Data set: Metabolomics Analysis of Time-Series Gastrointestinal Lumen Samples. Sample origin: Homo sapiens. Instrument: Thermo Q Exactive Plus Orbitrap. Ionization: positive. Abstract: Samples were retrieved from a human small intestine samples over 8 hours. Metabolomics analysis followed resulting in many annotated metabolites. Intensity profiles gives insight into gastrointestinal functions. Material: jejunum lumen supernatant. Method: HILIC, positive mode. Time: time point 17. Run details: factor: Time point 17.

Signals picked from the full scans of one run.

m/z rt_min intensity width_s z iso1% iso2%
450.177 6.94 1.4e6 2 1 29 -
214.102 6.94 9.2e5 41 - - -
84.911 6.94 6.3e5 4 - - -
80.948 6.94 2.6e5 3 - - -
383.400 6.94 2.2e5 2 - - -
855.500 6.94 1.3e6 3 1 45 14
511.376 6.94 9.7e5 2 1 27 -
495.381 6.94 5.1e5 2 1 38 -
214.145 6.94 4.8e5 5 - - -
214.030 6.94 4.3e5 2 - - -
606.424 6.94 2.5e5 2 1 18 -
102.128 6.95 1.3e6 1 - - -
115.123 6.95 8.5e5 13 - - -
88.112 6.95 5.5e5 5 - - -
328.153 6.96 6.6e5 3 1 14 -
249.062 6.96 3.7e5 3 - - -
146.060 6.97 2.7e5 3 - - -
118.065 6.98 2.2e6 4 - - -
227.080 6.98 1.3e6 2 1 12 -
72.081 6.98 5.9e5 27 - - -
409.188 6.98 4.6e5 2 - - -
431.385 6.98 2.6e5 7 - - -
88.076 6.98 2.4e6 9 - - -
235.130 6.98 1.2e6 2 - - -
196.122 6.98 8.8e5 3 1 10 -
194.109 6.98 8.4e5 3 - - -
417.238 6.98 5.8e5 2 1 24 -
128.131 6.98 5.3e5 2 - - -
251.104 6.98 4.2e5 2 - - -
243.054 6.98 4.2e5 2 - - -
407.228 6.98 3.7e5 4 1 22 -
211.136 6.98 2.9e5 2 - - -
425.290 6.98 2.4e5 2 - - -
234.124 6.98 2.3e5 2 - - -
131.118 6.99 1.0e6 2 1 7 -
285.122 6.99 6.9e5 4 1 11 -
149.060 6.99 3.1e5 3 - - -
118.065 7.00 2.1e6 7 - - -
402.201 7.00 1.5e6 2 1 20 -
103.054 7.00 1.2e6 3 1 10 -
553.336 7.00 8.0e5 3 1 28 -
438.272 7.00 5.5e5 3 1 23 -
418.175 7.00 4.1e5 3 - - -
494.279 7.00 3.9e5 3 2 58 -
131.050 7.00 3.2e5 3 - - -
107.049 7.00 2.2e5 3 - - -
91.054 7.00 2.0e5 3 - - -
173.131 7.01 2.0e6 3 - - -
385.246 7.01 8.9e5 5 1 26 -
127.125 7.01 7.4e5 3 - - -
425.276 7.01 6.5e5 3 1 35 -
575.318 7.01 5.8e5 4 1 30 -
359.230 7.01 5.0e5 2 - - -
475.172 7.01 3.8e5 2 1 15 -
316.224 7.01 3.5e5 3 - - -
424.257 7.01 3.5e5 3 - - -
786.474 7.01 2.7e5 2 - - -
210.051 7.01 2.6e5 2 - - -
381.212 7.01 2.2e5 2 - - -
113.108 7.02 2.0e6 7 - - -
77.039 7.02 1.4e6 9 - - -
257.075 7.02 8.1e5 2 - - -
489.272 7.02 4.5e5 4 1 27 -
172.097 7.02 3.4e5 2 - - -
332.219 7.02 2.9e5 2 - - -
280.151 7.02 6.3e5 2 - - -
114.055 7.02 3.5e5 2 - - -
244.094 7.02 2.6e5 2 - - -
112.051 7.02 2.1e5 2 - - -
118.087 7.03 2.6e6 4 - - -
273.049 7.03 1.1e6 2 1 9 10
301.096 7.03 2.1e5 2 - - -
292.175 7.04 5.8e5 2 2 31 -
115.123 7.05 9.8e5 6 - - -
114.893 7.05 2.9e5 2 - - -
280.819 7.06 2.9e5 7 - - -
100.112 7.07 5.1e5 23 - - -
118.087 7.09 2.4e6 4 - - -
113.108 7.09 2.3e6 8 - - -
252.046 7.09 1.9e6 5 1 9 8
206.887 7.09 1.3e6 4 - - -
542.733 7.09 6.9e5 3 - - -
124.923 7.09 5.9e5 3 - - -
156.043 7.09 5.1e5 5 - - -
374.810 7.09 4.8e5 4 - - -
710.655 7.09 2.4e5 3 - - -
132.102 7.09 2.1e5 1 - - -
139.123 7.09 2.2e6 30 - - -
102.128 7.09 1.5e6 11 - - -
458.771 7.09 7.4e5 4 - - -
696.266 7.09 5.9e5 3 2 72 -
654.286 7.09 4.2e5 3 2 65 -
544.731 7.09 3.6e5 3 - - -
460.769 7.09 3.3e5 4 - - -
208.885 7.09 2.9e5 4 - - -
189.053 7.09 2.7e5 4 - - -
626.694 7.09 2.7e5 4 - - -
616.330 7.09 2.1e5 3 2 73 -
249.128 7.10 4.0e5 3 - - -
122.097 7.10 3.5e5 35 - - -
